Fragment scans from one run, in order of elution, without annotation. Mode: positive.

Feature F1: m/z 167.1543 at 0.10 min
<pre>
> 84.9597:1000
> 102.9703:176
> 120.9808:45
> 125.9865:40
> 167.1543:223
</pre>

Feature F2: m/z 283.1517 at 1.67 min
<pre>
> 55.9380:44
> 72.9277:38
> 89.0597:98
> 91.8886:46
> 97.0648:66
> 107.0026:39
> 107.0862:39
> 109.0648:52
> 119.0203:44
> 120.0804:47
> 128.8363:48
> 133.0860:70
> 164.9204:146
> 184.1740:45
> 257.0693:51
> 262.7218:48
> 265.1415:67
> 283.1514:1000
</pre>

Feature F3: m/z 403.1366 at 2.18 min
<pre>
> 70.0655:93
> 72.0812:67
> 84.0809:131
> 86.0965:222
> 95.0492:82
> 97.0649:76
> 111.0805:63
> 141.1028:66
> 179.0715:77
> 180.0948:61
> 207.0656:180
> 225.0757:66
> 403.1362:1000
</pre>

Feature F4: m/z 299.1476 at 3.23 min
<pre>
> 71.0494:233
> 81.0700:201
> 88.0757:207
> 93.0699:154
> 95.0491:190
> 95.0855:177
> 97.0648:197
> 99.0440:301
> 107.0855:208
> 111.0805:204
> 125.0599:206
> 127.0756:160
> 127.1119:185
> 137.0964:177
> 141.0914:160
> 148.0759:223
> 183.1018:282
> 205.1229:236
> 223.1331:243
> 265.1437:362
> 283.1544:183
> 299.1468:1000
</pre>

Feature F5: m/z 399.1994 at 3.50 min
<pre>
> 59.0495:121
> 86.0966:96
> 95.0493:57
> 99.0441:133
> 101.0598:62
> 107.0857:78
> 109.0651:61
> 121.1015:56
> 123.0807:62
> 127.0758:77
> 131.0707:78
> 137.0967:67
> 149.0964:71
> 165.0912:64
> 167.0706:89
> 183.1018:73
> 265.1436:79
> 326.2327:95
> 330.1097:133
> 347.1851:90
> 365.1963:71
> 399.1989:1000
</pre>

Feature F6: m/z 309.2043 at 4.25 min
<pre>
> 71.0857:89
> 79.0543:69
> 81.0700:103
> 83.0856:67
> 93.0699:112
> 95.0855:88
> 99.0441:92
> 99.0805:75
> 107.0855:84
> 109.1013:85
> 123.0805:100
> 125.0963:77
> 133.1014:76
> 135.0805:66
> 138.0916:80
> 149.0962:102
> 159.1167:64
> 193.1229:68
> 275.2005:88
> 291.1945:131
> 293.2105:80
> 309.2036:1000
</pre>

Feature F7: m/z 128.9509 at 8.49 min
<pre>
> 77.9989:136
> 86.0064:62
> 87.0040:1000
> 88.9525:40
> 96.0093:80
> 111.9684:54
> 113.9638:671
</pre>

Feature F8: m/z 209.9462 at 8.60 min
<pre>
> 80.9480:73
> 84.9599:138
> 87.0441:48
> 105.0336:517
> 118.0351:49
> 128.0194:62
> 128.8853:41
> 145.0006:51
> 146.0300:204
> 149.0598:1000
> 151.0391:69
> 187.9171:77
> 192.1022:59
</pre>

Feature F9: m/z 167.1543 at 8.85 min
<pre>
> 84.9598:1000
> 102.9703:166
> 120.9810:46
> 143.9971:56
> 167.1543:116
</pre>
